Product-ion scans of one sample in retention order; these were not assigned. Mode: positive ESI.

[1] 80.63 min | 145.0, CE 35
BEGIN PEAKS
144.6 [100]
END PEAKS

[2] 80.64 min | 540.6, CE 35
BEGIN PEAKS
534.8 [100]
326.9 [15]
522.9 [12]
536.2 [2]
522.2 [2]
END PEAKS

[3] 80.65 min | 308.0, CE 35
BEGIN PEAKS
307.7 [100]
265.6 [2]
END PEAKS

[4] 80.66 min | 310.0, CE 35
BEGIN PEAKS
309.7 [100]
267.6 [3]
END PEAKS

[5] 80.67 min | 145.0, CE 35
BEGIN PEAKS
144.6 [100]
END PEAKS

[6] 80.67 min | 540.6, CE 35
BEGIN PEAKS
534.7 [100]
326.9 [15]
522.8 [12]
536.1 [3]
541.0 [2]
END PEAKS

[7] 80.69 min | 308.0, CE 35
BEGIN PEAKS
307.7 [100]
265.7 [2]
END PEAKS

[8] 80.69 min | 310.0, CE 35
BEGIN PEAKS
309.7 [100]
267.6 [2]
END PEAKS

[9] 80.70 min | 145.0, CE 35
BEGIN PEAKS
144.7 [100]
126.9 [1]
END PEAKS

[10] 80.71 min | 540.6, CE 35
BEGIN PEAKS
534.7 [100]
326.8 [12]
522.9 [10]
522.3 [3]
END PEAKS

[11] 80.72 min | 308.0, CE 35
BEGIN PEAKS
307.7 [100]
265.7 [2]
END PEAKS

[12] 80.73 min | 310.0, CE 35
BEGIN PEAKS
309.7 [100]
267.7 [2]
END PEAKS

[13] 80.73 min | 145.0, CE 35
BEGIN PEAKS
144.6 [100]
END PEAKS

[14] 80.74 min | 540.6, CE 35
BEGIN PEAKS
534.8 [100]
327.0 [14]
522.9 [10]
522.3 [3]
END PEAKS

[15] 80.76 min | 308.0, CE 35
BEGIN PEAKS
307.7 [100]
265.7 [2]
END PEAKS

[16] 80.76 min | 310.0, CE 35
BEGIN PEAKS
309.7 [100]
267.6 [2]
END PEAKS

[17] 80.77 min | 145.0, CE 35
BEGIN PEAKS
144.6 [100]
END PEAKS

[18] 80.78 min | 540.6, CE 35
BEGIN PEAKS
534.8 [100]
327.0 [11]
522.7 [9]
491.0 [2]
END PEAKS

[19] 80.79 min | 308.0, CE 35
BEGIN PEAKS
307.7 [100]
265.6 [2]
END PEAKS

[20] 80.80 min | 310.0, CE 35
BEGIN PEAKS
309.6 [100]
267.6 [2]
281.8 [1]
268.7 [1]
292.1 [1]
288.8 [1]
292.9 [1]
245.8 [1]
END PEAKS

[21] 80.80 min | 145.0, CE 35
BEGIN PEAKS
144.6 [100]
END PEAKS

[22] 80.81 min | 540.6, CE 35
BEGIN PEAKS
534.8 [100]
326.9 [11]
522.8 [11]
END PEAKS

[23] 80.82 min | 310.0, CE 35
BEGIN PEAKS
309.6 [100]
267.6 [2]
281.8 [1]
268.7 [1]
293.0 [1]
282.8 [1]
221.9 [1]
289.7 [1]
290.9 [1]
243.9 [1]
END PEAKS

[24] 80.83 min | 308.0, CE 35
BEGIN PEAKS
307.7 [100]
265.6 [2]
END PEAKS

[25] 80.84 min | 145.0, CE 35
BEGIN PEAKS
144.6 [100]
104.0 [1]
END PEAKS

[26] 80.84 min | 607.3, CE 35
BEGIN PEAKS
607.0 [100]
END PEAKS

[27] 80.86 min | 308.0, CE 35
BEGIN PEAKS
307.7 [100]
265.6 [2]
279.8 [1]
289.8 [1]
END PEAKS

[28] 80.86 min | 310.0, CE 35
BEGIN PEAKS
309.7 [100]
267.7 [2]
END PEAKS

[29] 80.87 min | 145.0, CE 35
BEGIN PEAKS
144.6 [100]
127.0 [1]
END PEAKS

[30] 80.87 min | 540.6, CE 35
BEGIN PEAKS
534.8 [100]
327.0 [14]
522.8 [12]
END PEAKS

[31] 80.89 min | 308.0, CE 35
BEGIN PEAKS
307.6 [100]
265.7 [2]
279.7 [1]
290.8 [1]
298.4 [1]
289.9 [1]
222.9 [1]
END PEAKS

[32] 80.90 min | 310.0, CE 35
BEGIN PEAKS
309.7 [100]
267.7 [2]
END PEAKS

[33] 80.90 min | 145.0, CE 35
BEGIN PEAKS
144.6 [100]
END PEAKS

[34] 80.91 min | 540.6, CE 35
BEGIN PEAKS
534.7 [100]
326.9 [15]
522.9 [10]
535.7 [4]
509.5 [3]
536.6 [2]
491.0 [2]
END PEAKS

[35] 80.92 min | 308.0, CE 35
BEGIN PEAKS
307.7 [100]
265.6 [2]
279.8 [1]
271.8 [1]
266.9 [1]
END PEAKS

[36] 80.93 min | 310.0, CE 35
BEGIN PEAKS
309.6 [100]
267.6 [2]
268.7 [1]
292.0 [1]
266.0 [1]
252.0 [1]
265.0 [1]
END PEAKS

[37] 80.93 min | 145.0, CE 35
BEGIN PEAKS
144.6 [100]
END PEAKS

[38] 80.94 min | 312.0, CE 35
BEGIN PEAKS
311.7 [100]
269.6 [2]
283.7 [1]
END PEAKS

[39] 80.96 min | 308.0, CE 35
BEGIN PEAKS
307.7 [100]
265.6 [2]
END PEAKS

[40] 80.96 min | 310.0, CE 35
BEGIN PEAKS
309.7 [100]
267.7 [2]
END PEAKS

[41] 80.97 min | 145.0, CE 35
BEGIN PEAKS
144.6 [100]
END PEAKS

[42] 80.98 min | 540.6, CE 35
BEGIN PEAKS
534.7 [100]
326.8 [13]
522.9 [11]
522.2 [2]
536.2 [2]
END PEAKS

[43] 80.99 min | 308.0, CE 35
BEGIN PEAKS
307.7 [100]
265.7 [2]
END PEAKS

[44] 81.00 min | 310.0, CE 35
BEGIN PEAKS
309.7 [100]
267.7 [2]
END PEAKS

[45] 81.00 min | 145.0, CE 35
BEGIN PEAKS
144.6 [100]
END PEAKS

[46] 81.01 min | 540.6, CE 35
BEGIN PEAKS
534.7 [100]
326.9 [14]
522.9 [11]
540.2 [3]
522.2 [2]
END PEAKS

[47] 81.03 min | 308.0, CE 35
BEGIN PEAKS
307.7 [100]
265.6 [2]
END PEAKS

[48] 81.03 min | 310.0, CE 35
BEGIN PEAKS
309.7 [100]
267.7 [2]
END PEAKS

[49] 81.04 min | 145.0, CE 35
BEGIN PEAKS
144.6 [100]
END PEAKS

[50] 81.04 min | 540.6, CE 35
BEGIN PEAKS
534.7 [100]
326.9 [14]
522.8 [9]
535.8 [5]
541.0 [2]
END PEAKS

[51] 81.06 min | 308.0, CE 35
BEGIN PEAKS
307.7 [100]
265.7 [2]
279.8 [1]
248.2 [1]
248.9 [1]
END PEAKS

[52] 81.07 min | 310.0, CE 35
BEGIN PEAKS
309.7 [100]
267.7 [2]
END PEAKS

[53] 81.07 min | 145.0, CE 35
BEGIN PEAKS
144.6 [100]
END PEAKS

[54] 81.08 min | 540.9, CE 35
BEGIN PEAKS
534.8 [100]
326.9 [11]
522.8 [8]
540.9 [2]
END PEAKS

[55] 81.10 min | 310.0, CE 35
BEGIN PEAKS
309.6 [100]
267.6 [2]
281.7 [1]
289.3 [1]
290.7 [1]
250.9 [1]
245.9 [1]
END PEAKS

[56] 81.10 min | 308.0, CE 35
BEGIN PEAKS
307.6 [100]
265.6 [2]
279.8 [1]
290.1 [1]
243.9 [1]
290.9 [1]
287.2 [1]
END PEAKS

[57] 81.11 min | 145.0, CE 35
BEGIN PEAKS
144.6 [100]
END PEAKS

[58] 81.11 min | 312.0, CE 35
BEGIN PEAKS
311.7 [100]
269.6 [2]
END PEAKS

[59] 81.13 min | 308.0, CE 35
BEGIN PEAKS
307.7 [100]
265.6 [2]
279.9 [1]
290.2 [1]
280.7 [1]
291.0 [1]
298.1 [1]
END PEAKS

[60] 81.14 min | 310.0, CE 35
BEGIN PEAKS
309.7 [100]
267.7 [2]
END PEAKS

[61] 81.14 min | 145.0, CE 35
BEGIN PEAKS
144.6 [100]
END PEAKS

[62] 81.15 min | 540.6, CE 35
BEGIN PEAKS
534.6 [100]
522.8 [15]
326.9 [14]
535.7 [5]
540.9 [3]
END PEAKS

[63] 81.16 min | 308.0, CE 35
BEGIN PEAKS
307.7 [100]
265.6 [2]
END PEAKS

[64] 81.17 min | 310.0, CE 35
BEGIN PEAKS
309.7 [100]
267.7 [2]
END PEAKS

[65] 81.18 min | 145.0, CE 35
BEGIN PEAKS
144.6 [100]
END PEAKS

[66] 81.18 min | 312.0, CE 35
BEGIN PEAKS
311.7 [100]
269.6 [2]
END PEAKS

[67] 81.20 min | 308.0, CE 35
BEGIN PEAKS
307.7 [100]
265.7 [2]
END PEAKS

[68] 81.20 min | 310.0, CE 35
BEGIN PEAKS
309.7 [100]
267.6 [2]
END PEAKS

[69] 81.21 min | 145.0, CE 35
BEGIN PEAKS
144.6 [100]
127.2 [1]
END PEAKS

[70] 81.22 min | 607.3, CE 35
BEGIN PEAKS
607.1 [100]
END PEAKS

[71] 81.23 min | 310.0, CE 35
BEGIN PEAKS
309.7 [100]
267.7 [2]
END PEAKS

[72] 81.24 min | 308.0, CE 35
BEGIN PEAKS
307.7 [100]
265.7 [2]
END PEAKS

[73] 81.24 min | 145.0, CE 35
BEGIN PEAKS
144.6 [100]
120.9 [1]
END PEAKS

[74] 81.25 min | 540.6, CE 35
BEGIN PEAKS
534.7 [100]
326.9 [14]
522.9 [10]
522.2 [2]
525.2 [2]
END PEAKS

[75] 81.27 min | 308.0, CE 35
BEGIN PEAKS
307.7 [100]
265.6 [2]
END PEAKS

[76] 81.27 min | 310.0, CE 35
BEGIN PEAKS
309.7 [100]
267.6 [2]
END PEAKS

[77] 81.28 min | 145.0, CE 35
BEGIN PEAKS
144.6 [100]
END PEAKS

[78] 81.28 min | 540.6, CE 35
BEGIN PEAKS
534.7 [100]
327.0 [13]
522.8 [12]
END PEAKS

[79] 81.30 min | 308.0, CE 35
BEGIN PEAKS
307.7 [100]
265.7 [2]
END PEAKS

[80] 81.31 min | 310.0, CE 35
BEGIN PEAKS
309.7 [100]
267.7 [2]
END PEAKS

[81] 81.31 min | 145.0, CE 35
BEGIN PEAKS
144.6 [100]
140.9 [1]
END PEAKS

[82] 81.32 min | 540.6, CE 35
BEGIN PEAKS
534.7 [100]
326.9 [15]
522.8 [13]
535.6 [4]
536.6 [2]
END PEAKS

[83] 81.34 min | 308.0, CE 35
BEGIN PEAKS
307.7 [100]
265.7 [2]
279.8 [1]
298.9 [1]
243.8 [1]
284.3 [1]
290.9 [1]
280.7 [1]
266.8 [1]
END PEAKS

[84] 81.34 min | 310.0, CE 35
BEGIN PEAKS
309.7 [100]
267.6 [2]
END PEAKS

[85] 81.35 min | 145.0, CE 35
BEGIN PEAKS
144.6 [100]
135.2 [1]
END PEAKS

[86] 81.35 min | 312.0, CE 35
BEGIN PEAKS
311.7 [100]
269.7 [2]
END PEAKS

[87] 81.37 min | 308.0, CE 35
BEGIN PEAKS
307.7 [100]
265.7 [2]
END PEAKS

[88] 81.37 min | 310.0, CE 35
BEGIN PEAKS
309.7 [100]
267.6 [2]
END PEAKS

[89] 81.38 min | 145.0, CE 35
BEGIN PEAKS
144.6 [100]
127.9 [1]
127.0 [1]
END PEAKS

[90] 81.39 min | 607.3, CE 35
BEGIN PEAKS
607.0 [100]
END PEAKS

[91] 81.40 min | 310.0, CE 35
BEGIN PEAKS
309.7 [100]
267.7 [2]
END PEAKS

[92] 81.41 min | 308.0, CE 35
BEGIN PEAKS
307.7 [100]
265.6 [2]
END PEAKS

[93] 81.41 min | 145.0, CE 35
BEGIN PEAKS
144.6 [100]
END PEAKS

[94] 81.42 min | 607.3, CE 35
BEGIN PEAKS
607.0 [100]
END PEAKS

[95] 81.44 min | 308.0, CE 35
BEGIN PEAKS
307.7 [100]
265.7 [2]
279.8 [1]
290.1 [1]
244.0 [1]
END PEAKS

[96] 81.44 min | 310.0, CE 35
BEGIN PEAKS
309.7 [100]
267.7 [3]
END PEAKS

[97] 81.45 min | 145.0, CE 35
BEGIN PEAKS
144.6 [100]
END PEAKS

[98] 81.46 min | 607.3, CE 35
BEGIN PEAKS
607.1 [100]
END PEAKS

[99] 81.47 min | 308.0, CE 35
BEGIN PEAKS
307.7 [100]
265.7 [2]
END PEAKS

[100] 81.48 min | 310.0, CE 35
BEGIN PEAKS
309.7 [100]
267.8 [2]
END PEAKS

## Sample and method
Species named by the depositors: Solanum lycopersicum
Mass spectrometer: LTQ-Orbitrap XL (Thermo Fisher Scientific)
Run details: ecotype: Micro-Tom; organism: Solanum lycopersicum; tissue: fruit; cultivar: Micro-Tom; dev stage: stage 3 fruit
Study: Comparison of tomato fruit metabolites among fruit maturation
